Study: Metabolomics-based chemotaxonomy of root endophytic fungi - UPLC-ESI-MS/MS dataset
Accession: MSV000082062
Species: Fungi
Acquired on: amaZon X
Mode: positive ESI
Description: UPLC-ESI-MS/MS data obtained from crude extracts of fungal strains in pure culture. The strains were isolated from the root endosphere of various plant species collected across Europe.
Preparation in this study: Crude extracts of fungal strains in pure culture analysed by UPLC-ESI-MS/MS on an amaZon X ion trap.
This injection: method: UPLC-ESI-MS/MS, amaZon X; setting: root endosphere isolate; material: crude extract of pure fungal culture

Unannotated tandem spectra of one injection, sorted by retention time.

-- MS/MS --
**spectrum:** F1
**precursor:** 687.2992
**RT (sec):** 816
# mass/charge,RA
294.0467,0.15
317.0866,0.16
347.1578,0.18
348.9989,0.65
380.1486,0.19
405.0501,0.48
507.1053,0.17
545.2620,0.18
548.4032,0.36
549.2281,0.28
559.3358,0.99
560.3333,0.21
561.3136,0.64
562.1567,0.35
576.3588,0.18
584.2762,0.20
589.2886,0.29
590.5239,0.18
597.3694,0.17
598.4271,0.29
599.2679,0.31
611.4256,0.24
626.0851,0.19
629.4880,0.15
631.4332,0.21
637.4891,0.20
639.8912,0.16
640.3878,0.61
641.4037,0.34
642.4064,0.19
667.3174,0.26
667.6713,1.00
668.6351,0.48
669.3593,0.36
670.2328,0.24
685.4016,0.24

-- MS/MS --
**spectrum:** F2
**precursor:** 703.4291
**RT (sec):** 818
# mass/charge,RA
264.9290,0.27
323.0627,0.25
358.1156,0.26
403.0741,0.32
405.1672,0.27
418.9723,0.32
419.9800,0.34
420.9895,0.48
433.1469,0.26
459.9593,0.28
473.1683,0.89
491.0926,0.58
529.1663,0.29
532.2927,0.28
544.3139,0.39
545.2363,0.29
557.2544,0.27
559.2606,0.89
560.2041,0.26
577.2134,0.53
578.2264,0.46
589.3173,0.34
597.3926,0.49
598.3641,0.47
599.3479,0.26
601.2419,0.39
601.4037,0.28
625.2332,0.88
636.1125,0.41
657.4117,0.37
669.3347,0.27
683.6091,0.43
685.3924,0.84
686.3593,1.00
686.5518,0.48
687.3516,0.54

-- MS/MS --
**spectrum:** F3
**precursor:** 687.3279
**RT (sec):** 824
# mass/charge,RA
333.1780,0.15
347.0463,0.33
349.0075,0.24
351.0384,0.43
449.0531,0.20
452.2719,0.10
501.1616,0.14
503.1971,0.14
517.1863,0.18
519.1886,0.11
532.3019,0.13
545.4268,0.13
559.1709,0.16
561.2223,0.25
562.1490,0.11
569.1488,0.10
570.9910,0.16
571.3955,0.23
574.2417,0.11
599.3433,1.00
600.1798,0.56
600.3232,0.20
601.2892,0.37
614.3658,0.12
619.2942,0.22
640.2486,0.69
641.4142,0.16
642.2317,0.16
649.6979,0.14
659.5864,0.12
667.6482,0.77
668.4318,0.21
668.6975,0.15
669.3924,0.23
669.7177,0.12
670.3615,0.18

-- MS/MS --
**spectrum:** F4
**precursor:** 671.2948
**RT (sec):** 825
# mass/charge,RA
224.9406,0.13
278.9808,0.05
317.0096,0.05
317.9603,0.03
318.9549,0.04
332.9470,0.03
335.0017,0.63
336.1052,0.12
356.9853,0.10
375.1155,0.04
388.9518,0.10
391.0381,0.35
391.9803,0.05
395.9015,0.05
406.0218,0.04
409.1467,0.05
443.1469,0.03
543.1280,0.05
544.0844,0.03
559.2321,0.51
560.2801,0.14
561.2396,1.00
562.2114,0.29
563.2612,0.09
571.2354,0.04
597.0531,0.03
601.1475,0.03
627.3016,0.03
629.3343,0.03
634.8970,0.04
640.3967,0.03
651.3400,0.06
651.7461,0.05
653.6086,0.07
654.3925,0.07
669.2913,0.05

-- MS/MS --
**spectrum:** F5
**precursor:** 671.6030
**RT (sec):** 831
# mass/charge,RA
316.9963,0.05
319.0845,0.10
333.9697,0.09
335.0039,1.00
336.0523,0.16
337.1552,0.06
359.1694,0.06
362.0219,0.05
373.0359,0.09
391.0610,0.29
392.0026,0.17
396.1499,0.06
416.9594,0.08
432.1155,0.06
531.1477,0.09
531.3813,0.06
532.2670,0.09
533.2006,0.09
541.1826,0.10
541.4586,0.05
543.1970,0.64
544.2414,0.27
545.2139,0.18
559.1796,0.06
561.1906,0.18
562.2333,0.09
580.2097,0.04
602.5004,0.07
603.4904,0.07
616.3441,0.09
624.9851,0.07
625.2737,0.40
626.3050,0.17
652.3825,0.17
653.4888,0.10
655.2474,0.10

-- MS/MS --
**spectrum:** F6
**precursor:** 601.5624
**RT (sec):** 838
# mass/charge,RA
282.1377,0.09
283.2399,0.04
284.3030,0.03
300.1197,0.06
300.9905,0.03
342.1594,0.04
415.1835,0.05
460.0539,0.02
462.3968,0.04
463.2093,0.05
477.3053,0.03
501.3670,0.02
507.3346,0.04
554.5534,0.03
561.1779,0.02
564.1162,0.07
564.4213,0.13
565.2472,0.04
565.5835,0.08
582.4531,1.00
583.4918,0.41
584.5071,0.17
585.3032,0.03
585.6578,0.07

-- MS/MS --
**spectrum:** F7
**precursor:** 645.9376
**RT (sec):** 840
# mass/charge,RA
306.8690,0.27
333.0098,0.88
334.1392,0.25
334.9322,0.85
386.9905,0.25
391.0532,0.28
391.9280,0.96
399.9903,0.33
423.0954,0.43
441.0532,1.00
451.0211,0.28
457.0530,0.23
489.2088,0.23
514.3032,0.42
517.2094,0.26
529.3028,0.27
544.3654,0.24
546.2093,0.72
558.3040,0.42
564.9280,0.78
565.2504,0.33
570.3347,0.33
581.3040,0.53
582.3348,0.39
582.4595,0.30
585.2096,0.40
589.3974,0.24
591.2025,0.47
598.4487,0.89
599.3340,0.33
602.3351,0.54
612.0537,0.45
626.2699,0.94
627.3034,0.93
628.5379,0.76
629.1815,0.24

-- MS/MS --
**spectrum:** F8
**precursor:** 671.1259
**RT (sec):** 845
# mass/charge,RA
220.8034,0.09
315.1648,0.12
333.0250,0.46
335.0955,0.20
353.0530,0.09
388.9730,0.19
391.0160,0.09
392.0627,0.25
445.0618,0.16
467.0845,0.09
503.1336,0.10
521.2228,0.11
531.1515,0.12
539.1046,0.09
541.3342,0.16
542.3947,0.28
543.2345,0.16
545.1493,0.21
545.3815,0.11
557.2253,0.23
559.1819,0.22
571.2723,0.10
582.2482,0.10
583.3453,0.26
601.3764,0.12
603.2968,0.13
611.3652,0.30
613.2697,0.23
623.3333,0.41
624.3905,0.43
625.2986,0.16
627.3217,0.23
651.4203,1.00
652.3628,0.75
653.4171,0.47
669.3580,0.10

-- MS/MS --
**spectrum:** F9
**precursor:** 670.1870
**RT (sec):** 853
# mass/charge,RA
256.8969,0.12
311.0372,0.19
319.0703,0.25
331.0370,0.20
333.0258,0.64
334.0137,0.17
335.0314,0.48
377.1514,0.16
388.9250,0.74
390.0723,0.13
391.0901,0.31
414.9906,0.14
416.8999,0.13
445.0295,0.28
487.3028,0.14
532.2135,0.13
533.0981,0.15
542.1467,0.25
557.3414,0.21
558.3032,0.14
581.2098,0.17
583.3275,0.15
589.4374,0.21
598.3180,0.19
599.2250,0.49
600.4432,0.15
603.0217,0.13
623.3039,0.63
624.3033,0.37
625.3724,0.19
640.4246,0.24
641.3168,0.16
651.2357,0.35
651.5235,0.42
652.3394,1.00
654.2717,0.18

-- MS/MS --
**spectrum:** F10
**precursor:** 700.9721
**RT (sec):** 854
# mass/charge,RA
213.8968,0.02
312.2058,0.03
340.8658,0.02
376.3342,0.04
397.9222,0.04
407.1781,0.03
418.9645,0.03
419.1029,0.02
419.9719,1.00
421.0139,0.18
434.0844,0.02
443.1219,0.02
456.1211,0.05
482.2093,0.02
538.1489,0.09
546.4208,0.02
551.2094,0.03
600.2722,0.02
618.2436,0.02
629.2726,0.03
637.4005,0.02
654.3370,0.02
655.6577,0.03
672.4160,0.13
673.1162,0.02
681.4620,0.02
683.4160,0.02
684.2668,0.03
685.5280,0.03
699.2297,0.04

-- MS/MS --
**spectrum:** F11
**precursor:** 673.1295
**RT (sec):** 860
# mass/charge,RA
284.9594,0.11
318.9913,0.15
321.0248,0.18
333.0150,0.75
333.9850,0.11
335.0876,1.00
336.0410,0.18
375.0473,0.11
388.9852,0.40
389.8473,0.10
391.0188,0.63
392.0219,0.14
415.0016,0.10
517.4739,0.14
520.3030,0.09
531.1677,0.18
543.3794,0.09
555.4427,0.12
557.3010,0.19
559.1978,0.11
561.2957,0.17
562.0844,0.12
563.2831,0.49
564.1486,0.10
573.3496,0.13
574.1644,0.11
583.2411,0.11
590.1471,0.10
599.3986,0.13
613.2383,0.10
614.4574,0.09
653.3378,0.61
654.3608,0.29
655.3427,0.15
656.3531,0.12
657.3345,0.11

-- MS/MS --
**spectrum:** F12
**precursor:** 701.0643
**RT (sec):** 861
# mass/charge,RA
268.9906,0.05
334.9402,0.05
366.0519,0.04
373.0137,0.04
375.0787,0.07
385.0666,0.07
385.9832,0.06
386.2920,0.06
412.8345,0.04
418.9686,0.05
419.9666,1.00
420.9958,0.09
447.0217,0.05
499.1350,0.05
501.1217,0.09
502.1542,0.23
503.2018,0.10
519.1545,0.13
520.0352,0.12
520.2397,0.05
533.1831,0.06
536.2308,0.05
597.3043,0.05
638.7727,0.04
653.4368,0.44
654.0574,0.09
654.3367,0.36
654.6234,0.08
655.2720,0.19
655.3917,0.04
656.3899,0.04
657.3373,0.04
672.6167,0.09
673.3974,0.05
682.6829,0.05
699.4034,0.17

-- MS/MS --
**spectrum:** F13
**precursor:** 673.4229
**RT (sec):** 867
# mass/charge,RA
335.0541,0.29
336.0483,0.06
390.9902,0.08
391.2085,0.04
458.0970,0.03
471.0583,0.05
501.1837,0.05
502.2644,0.06
519.2359,0.04
531.2363,0.07
532.1781,0.03
542.3505,0.05
545.2589,0.29
546.2536,0.11
557.2965,0.15
559.2309,0.05
561.3109,0.06
563.2700,0.18
571.2456,0.12
572.1499,0.07
573.3749,0.06
582.2432,0.06
583.3071,1.00
584.3341,0.37
585.3625,0.13
588.3513,0.05
597.3337,0.03
600.3347,0.05
615.3746,0.04
616.4387,0.04
653.4293,0.87
654.4034,0.76
655.4108,0.17
656.3373,0.04
657.4066,0.03
671.4223,0.04

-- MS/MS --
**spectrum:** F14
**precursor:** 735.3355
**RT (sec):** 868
# mass/charge,RA
210.0614,0.06
367.0531,0.04
386.1623,0.04
387.0841,0.04
392.9450,0.07
438.8498,0.07
480.2225,0.06
501.2170,0.05
502.1006,0.13
502.2982,0.05
518.2874,0.04
519.2471,0.07
519.9381,0.07
520.1589,0.04
547.1670,0.05
569.1187,0.06
591.4161,0.06
597.5218,0.05
601.3293,0.08
602.3036,0.04
603.2109,0.04
636.3042,0.09
651.2977,0.06
652.6791,0.04
653.3373,0.09
653.5153,0.07
653.9269,0.04
654.3564,1.00
654.9328,0.06
655.3478,0.05
661.3343,0.04
676.9797,0.07
689.2198,0.05
690.2456,0.05
717.4481,0.04
733.4131,0.37

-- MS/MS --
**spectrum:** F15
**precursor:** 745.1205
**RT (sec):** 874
# mass/charge,RA
607.3292,0.11
608.3036,0.06
663.4012,1.00
664.3670,0.41
665.3776,0.08
666.3091,0.02

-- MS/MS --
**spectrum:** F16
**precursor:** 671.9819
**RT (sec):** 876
# mass/charge,RA
333.1564,0.08
333.9594,0.07
335.0610,0.35
335.1749,0.11
366.8975,0.07
391.0895,0.48
392.1948,0.10
418.0584,0.12
432.9914,0.08
487.2933,0.15
488.2603,0.15
489.2719,0.11
501.3137,0.20
502.2077,0.35
515.0878,0.09
517.3030,0.10
519.1887,0.18
531.1803,0.12
533.2711,0.14
534.1783,0.09
545.1162,0.08
553.2621,0.12
554.1699,0.09
571.1290,0.16
572.1807,0.08
583.2884,0.81
584.2325,0.43
597.2809,0.11
600.2843,0.07
602.7091,0.09
616.2912,0.09
625.2670,0.12
653.4171,1.00
654.3725,0.71
655.3251,0.26
670.4490,0.10

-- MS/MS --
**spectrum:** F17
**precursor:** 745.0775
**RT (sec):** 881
# mass/charge,RA
607.3470,0.11
608.2799,0.05
663.3480,1.00
664.0538,0.05
664.3548,0.39
664.4771,0.06
665.0345,0.03
665.3314,0.09
666.4570,0.03

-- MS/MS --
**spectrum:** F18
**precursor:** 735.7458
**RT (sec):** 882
# mass/charge,RA
370.1781,0.03
533.0919,0.02
534.1392,0.04
636.3868,0.03
652.7903,0.03
653.2982,0.33
653.4625,0.09
654.2957,1.00
654.9114,0.06
655.2871,0.23
656.2527,0.04
659.3969,0.07
663.4085,0.02
689.4722,0.05
733.4653,0.07

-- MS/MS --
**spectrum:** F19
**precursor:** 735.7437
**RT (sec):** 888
# mass/charge,RA
209.9271,0.05
280.9592,0.12
296.9612,0.12
311.1456,0.08
419.9585,0.05
433.9243,0.02
441.0851,0.10
454.1417,0.68
462.0530,0.17
464.1782,0.07
473.2370,0.04
480.1331,0.15
481.2363,0.03
483.1139,0.06
498.1423,0.03
533.0847,0.18
534.5219,0.34
579.3352,0.07
633.3301,0.02
653.2460,0.40
653.8095,0.22
654.2629,1.00
654.8778,0.35
655.3710,0.44
655.5938,0.07
658.8334,0.05
663.3666,0.05
690.3347,0.07
705.5173,0.03
716.3433,0.06
733.4077,0.10

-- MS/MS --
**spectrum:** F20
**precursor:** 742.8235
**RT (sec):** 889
# mass/charge,RA
607.2933,0.12
608.2913,0.10
663.3793,1.00
664.3408,0.33
665.2899,0.03

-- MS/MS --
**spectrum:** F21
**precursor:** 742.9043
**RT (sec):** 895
# mass/charge,RA
551.0750,0.03
607.2758,0.18
608.2816,0.15
609.2745,0.03
663.3867,1.00
663.9639,0.02
664.3378,0.48
665.4124,0.07

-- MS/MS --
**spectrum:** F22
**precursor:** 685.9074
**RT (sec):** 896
# mass/charge,RA
196.0873,0.07
273.0555,0.07
314.9904,0.08
349.1497,0.17
350.0338,0.07
370.9903,0.10
388.1779,0.14
404.9958,0.18
406.3028,0.07
409.0219,0.11
426.8978,0.18
439.2716,0.07
443.0776,0.16
445.0216,0.09
531.2001,0.15
545.4919,0.18
549.3342,0.13
571.2490,0.17
595.1475,0.07
604.8289,0.07
605.1804,0.13
613.2401,0.11
618.3969,0.10
619.3350,0.09
625.2782,0.09
639.3964,0.13
640.3115,1.00
641.2380,0.54
642.2719,0.09
656.5070,0.09
666.3989,0.10
666.5922,0.07
666.8174,0.07
667.3997,0.19
669.4218,0.07
684.3024,0.22

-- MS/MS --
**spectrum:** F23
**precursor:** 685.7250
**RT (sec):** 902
# mass/charge,RA
196.0219,0.13
237.0850,0.08
297.0844,0.07
339.0842,0.13
342.8678,0.06
348.1154,0.12
374.2090,0.08
405.0712,0.16
415.9907,0.07
428.0853,0.07
428.9290,0.07
431.2092,0.05
436.9901,0.06
439.8345,0.08
476.9289,0.05
480.2119,0.20
501.0536,0.09
505.2097,0.07
515.1750,0.05
531.2004,0.06
547.1776,0.05
569.2410,0.11
576.0221,0.07
589.1778,0.05
599.2629,0.08
600.2162,0.12
612.3350,0.11
617.2722,0.10
626.3349,0.14
640.2383,1.00
641.2137,0.17
641.4908,0.04
655.3349,0.04
666.4061,0.04
668.4018,0.05
669.4591,0.04

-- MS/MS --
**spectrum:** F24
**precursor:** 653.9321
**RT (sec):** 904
# mass/charge,RA
225.2719,0.22
258.8300,0.04
265.0836,0.07
283.1958,0.32
288.8973,0.22
311.0526,0.04
313.0530,0.32
316.0226,0.18
316.9492,1.00
318.9553,0.41
320.0787,0.03
371.8676,0.24
373.0685,0.71
374.3110,0.08
376.9806,0.29
396.1467,0.18
482.9898,0.06
518.2253,0.21
532.3345,0.06
570.1469,0.19
571.0532,0.21
573.2670,0.04
587.3341,0.14
589.3688,0.25
591.2681,0.03
592.4597,0.21
595.2405,0.24
599.3967,0.18
607.3931,0.13
608.4282,0.44
618.2733,0.28
625.4330,0.15
625.5801,0.04
634.6143,0.06
635.2961,0.20
637.5533,0.12

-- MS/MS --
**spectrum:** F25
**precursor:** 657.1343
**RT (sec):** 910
# mass/charge,RA
188.9906,0.03
314.9592,0.03
317.1469,0.05
319.0760,1.00
320.0295,0.07
320.7406,0.07
321.0917,0.79
322.0870,0.35
323.0887,0.09
375.0457,0.47
375.9816,0.18
377.1073,0.42
378.1275,0.09
379.1506,0.07
381.1780,0.07
396.1469,0.05
432.9280,0.05
471.1477,0.07
490.0288,0.02
536.1119,0.10
536.3073,0.06
544.3182,0.09
545.2536,0.83
546.2167,0.28
572.9691,0.04
578.4913,0.02
585.2801,0.07
597.5840,0.03
612.2094,0.02
615.3652,0.04
625.3030,0.07
639.4364,0.06
640.3204,0.16
650.7433,0.05
655.2101,0.03
655.5394,0.07

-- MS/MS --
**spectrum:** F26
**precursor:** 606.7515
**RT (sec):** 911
# mass/charge,RA
264.1225,0.08
282.1051,0.04
308.1473,0.15
309.0984,0.02
322.0355,0.04
323.2104,0.02
326.1848,0.14
344.1023,0.03
350.1383,1.00
351.1096,0.22
544.4618,0.14
545.3375,0.07
562.4280,0.29
563.3970,0.14
564.4738,0.03
570.3723,0.02
588.4700,0.26
589.4459,0.13

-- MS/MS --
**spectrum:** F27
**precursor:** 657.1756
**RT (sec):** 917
# mass/charge,RA
186.0530,0.20
282.8321,0.10
314.8028,0.16
316.9593,0.23
319.0233,0.66
321.0517,0.69
324.1156,0.58
326.9261,0.11
337.1803,0.24
344.9595,0.12
354.8654,0.20
359.9600,0.10
370.2092,0.33
375.0068,0.22
377.0551,0.82
417.1469,0.63
418.9462,0.36
459.1151,0.20
484.1152,0.24
519.3347,0.18
531.3031,0.25
536.1179,0.15
545.2970,0.62
546.1782,0.31
561.3659,0.35
573.3693,0.28
574.0222,0.20
575.9904,0.18
595.5536,0.16
601.5931,0.52
613.4283,0.15
615.3655,0.42
638.8665,0.39
640.2793,1.00
641.2679,0.23
655.2647,0.26

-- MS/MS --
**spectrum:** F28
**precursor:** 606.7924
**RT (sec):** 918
# mass/charge,RA
264.0844,0.04
282.1355,0.08
283.1129,0.07
293.0231,0.04
308.1062,0.04
314.2082,0.02
326.1769,0.05
344.1777,0.04
350.1376,1.00
351.0117,0.19
495.0228,0.02
523.3143,0.13
523.4479,0.05
524.8962,0.03
544.4164,0.08
545.2239,0.08
556.2094,0.10
562.4317,0.20
562.5750,0.13
563.3412,0.09
563.5106,0.17
571.5841,0.10
588.4341,0.23
589.3577,0.27
590.6143,0.02

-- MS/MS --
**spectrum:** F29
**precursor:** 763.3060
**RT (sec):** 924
# mass/charge,RA
235.9282,0.03
259.3030,0.04
278.8967,0.04
311.1796,0.03
397.0281,0.06
411.1156,0.04
413.1578,0.21
414.0928,0.39
460.1469,0.05
529.1489,0.23
529.3568,0.08
530.2656,0.47
531.1106,0.08
543.1469,0.04
545.2220,0.04
546.0847,0.09
546.3887,0.07
546.9718,0.12
547.2346,0.22
547.7048,0.07
548.2625,0.30
549.1978,0.17
561.1328,0.08
562.1185,0.12
574.4951,0.03
615.3370,0.03
620.3969,0.05
621.4595,0.04
647.4269,0.07
680.5439,0.04
681.3632,0.40
682.3488,1.00
683.3533,0.33
737.4594,0.05
758.5543,0.04
761.7719,0.05

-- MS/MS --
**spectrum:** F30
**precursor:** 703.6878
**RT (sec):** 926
# mass/charge,RA
225.9594,0.13
284.8345,0.11
286.9905,0.21
354.1015,0.24
363.1468,0.15
366.1154,0.12
374.8969,0.12
378.1470,0.11
388.9751,0.77
389.9991,0.16
408.0460,0.22
413.0840,0.11
418.0860,0.11
419.0099,1.00
419.9043,0.36
421.1473,0.12
452.1514,0.58
542.3668,0.24
559.3341,0.10
569.3019,0.46
570.2457,0.52
577.0861,0.12
615.3029,0.18
625.3967,0.20
629.2096,0.14
636.5532,0.24
642.4280,0.20
645.4294,0.15
656.4320,0.14
671.5530,0.20
672.4688,0.62
673.4195,0.27
685.3185,0.31
685.5558,0.17
686.4048,0.56
687.3983,0.37

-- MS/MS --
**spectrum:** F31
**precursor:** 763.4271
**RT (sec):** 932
# mass/charge,RA
210.0218,0.14
295.1465,0.09
321.9280,0.11
335.8344,0.10
396.3017,0.06
407.0530,0.12
449.2404,0.12
463.0871,0.20
482.0770,0.17
482.2094,0.13
485.5855,0.07
492.8969,0.24
508.1468,0.31
530.3010,0.22
547.1157,0.11
563.3037,0.09
576.1787,0.28
581.2397,0.06
583.3967,0.26
599.5197,0.09
600.4903,0.18
631.3970,0.26
639.4281,0.25
657.3655,0.28
663.3035,0.15
663.9316,0.27
682.2624,1.00
683.4550,0.31
716.4910,0.33
717.3342,0.14
717.5266,0.12
720.2409,0.31
725.3328,0.06
743.6152,0.12
744.4625,0.23
746.3338,0.11

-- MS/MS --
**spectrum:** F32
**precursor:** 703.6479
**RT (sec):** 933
# mass/charge,RA
220.7783,0.25
251.0530,0.25
276.1469,0.22
281.0912,0.29
350.0775,0.28
361.0863,0.26
370.8973,0.18
376.0841,0.19
389.0665,0.36
397.0341,0.17
419.9734,0.20
420.8364,0.23
423.0237,0.19
449.1490,0.29
451.2441,0.17
452.2307,0.27
478.0226,0.29
495.1468,0.18
529.2103,0.18
543.3244,0.24
552.3346,0.17
559.3971,0.17
575.5983,0.18
606.2096,0.19
620.1163,0.21
622.2726,0.20
635.2701,0.96
635.4993,1.00
636.3972,0.91
657.4642,0.33
661.4283,0.22
672.4674,0.54
684.3740,0.36
685.3280,0.85
686.3685,0.24
701.6779,0.28

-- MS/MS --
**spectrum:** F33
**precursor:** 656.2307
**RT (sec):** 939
# mass/charge,RA
240.9591,0.13
316.9280,0.32
317.2618,0.74
319.1281,0.63
319.9326,0.15
320.1476,0.18
337.0518,0.11
373.1467,0.31
373.9577,0.08
375.0529,0.38
376.9907,0.29
377.3143,0.10
424.2091,0.23
484.4575,0.06
497.0220,0.50
531.0689,0.13
560.2099,0.32
574.3027,0.16
586.4557,0.20
591.3973,0.20
610.1775,0.17
620.4542,0.04
621.4697,0.45
636.3406,0.27
638.6646,1.00
639.4792,0.32
640.2433,0.33
640.5325,0.18
654.5212,0.21

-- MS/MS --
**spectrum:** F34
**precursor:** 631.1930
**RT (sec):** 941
# mass/charge,RA
283.0530,0.25
316.9210,0.21
318.0223,0.50
319.1427,0.05
372.8027,0.14
373.0804,0.91
374.9910,0.18
375.2224,0.09
376.9282,0.27
378.0767,0.19
405.0833,0.10
432.3035,0.15
506.3654,0.26
507.1508,0.88
519.2078,0.06
521.2415,0.35
543.3960,0.15
566.3917,0.03
585.4903,0.15
591.2701,0.09
595.5054,0.23
598.3967,0.26
600.5203,1.00
614.3334,0.09
629.2666,0.05

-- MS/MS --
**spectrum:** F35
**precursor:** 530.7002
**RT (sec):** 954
# mass/charge,RA
175.0731,0.05
233.9704,0.06
296.2268,0.35
297.3271,0.05
312.3156,0.05
338.2435,0.09
354.0797,0.06
364.2343,0.24
366.1982,0.11
372.0847,0.04
390.2000,0.10
391.2611,0.11
392.1513,0.06
393.0923,0.04
394.2606,0.09
402.1481,0.07
403.3240,0.04
404.1784,0.04
418.3025,0.07
420.1154,0.07
422.3122,0.05
432.0985,0.04
443.1270,0.04
450.1037,0.04
466.3282,0.06
470.2197,0.08
471.2346,0.12
484.3028,0.11
485.3891,0.05
488.3032,0.05
494.3926,0.07
495.2719,0.04
502.2598,0.05
512.3141,1.00
513.2916,0.28
514.3955,0.07

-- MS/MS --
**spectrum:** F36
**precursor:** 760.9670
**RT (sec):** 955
# mass/charge,RA
251.0526,0.03
480.1834,0.10
481.1450,0.02
482.2613,0.12
498.1009,0.03
500.2677,0.05
503.2633,0.02
519.1154,0.03
547.2412,0.04
548.3673,0.02
559.8360,0.03
561.1644,0.05
631.1919,0.03
636.1469,0.02
663.4317,0.03
672.4816,0.12
673.4427,0.03
674.2717,0.02
675.6279,0.02
680.1487,0.02
680.7699,0.04
681.3909,1.00
681.8777,0.02
682.3068,0.32
683.3723,0.09
717.2725,0.02

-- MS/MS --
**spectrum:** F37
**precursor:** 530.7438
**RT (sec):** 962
# mass/charge,RA
174.9906,0.10
186.8961,0.07
191.8337,0.11
201.7712,0.09
251.8338,0.07
280.1154,0.08
291.0844,0.09
296.2362,0.31
338.2808,0.13
349.0222,0.14
351.2405,0.09
354.2133,0.19
364.2247,0.38
367.2718,0.08
377.0843,0.11
390.1091,0.10
390.2742,0.10
391.3062,0.06
415.3031,0.16
417.2097,0.06
420.1158,0.06
421.2401,0.08
434.1161,0.07
439.1155,0.06
456.0876,0.11
456.3647,0.16
468.2969,0.10
470.2090,0.11
470.4138,0.09
470.6694,0.08
472.3274,0.11
494.2913,0.08
512.3059,1.00
513.2716,0.47
514.2418,0.13
515.1771,0.06

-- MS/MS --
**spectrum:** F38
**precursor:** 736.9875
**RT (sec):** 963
# mass/charge,RA
236.0318,0.17
259.0880,0.09
260.1471,0.03
263.1420,0.04
276.1291,0.17
277.1225,0.03
280.1100,0.12
294.0947,0.03
376.0699,0.05
394.1402,0.03
456.2088,0.88
457.2195,0.28
458.2493,0.05
474.1848,0.35
475.2197,0.17
480.1953,0.50
481.2236,0.12
482.1868,0.03
498.1957,0.18
499.2451,0.03
510.3453,0.02
511.4296,0.04
526.4606,0.03
538.4206,1.00
539.3911,0.42
540.3896,0.10
556.4126,0.60
557.4586,0.12
558.4940,0.16
559.4414,0.05
574.4233,0.42
575.0439,0.04
575.5254,0.10
654.2519,0.13
655.2568,0.05
718.5529,0.06

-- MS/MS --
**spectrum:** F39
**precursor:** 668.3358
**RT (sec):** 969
# mass/charge,RA
586.3529,1.00
587.3307,0.71
588.2939,0.14
588.4231,0.03
663.3954,0.02

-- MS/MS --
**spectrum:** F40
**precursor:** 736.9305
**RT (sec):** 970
# mass/charge,RA
236.0129,0.16
259.1696,0.14
276.0032,0.06
277.2535,0.06
280.1121,0.18
351.0220,0.06
369.1173,0.15
375.9327,0.05
456.1920,1.00
457.1651,0.25
474.2119,0.70
475.2351,0.21
480.2111,0.55
481.2108,0.30
498.1501,0.30
538.4617,0.47
539.3667,0.36
556.2490,0.39
556.4835,0.39
557.3828,0.13
558.4209,0.21
574.3559,0.35
575.4072,0.12
615.4030,0.29
616.3901,0.20
617.3386,0.07
654.2437,0.38
654.4008,0.14
655.3109,0.20
655.9117,0.05
656.1904,0.05
690.5077,0.09
695.5250,0.06
701.4906,0.06
718.4424,0.05
735.2764,0.22
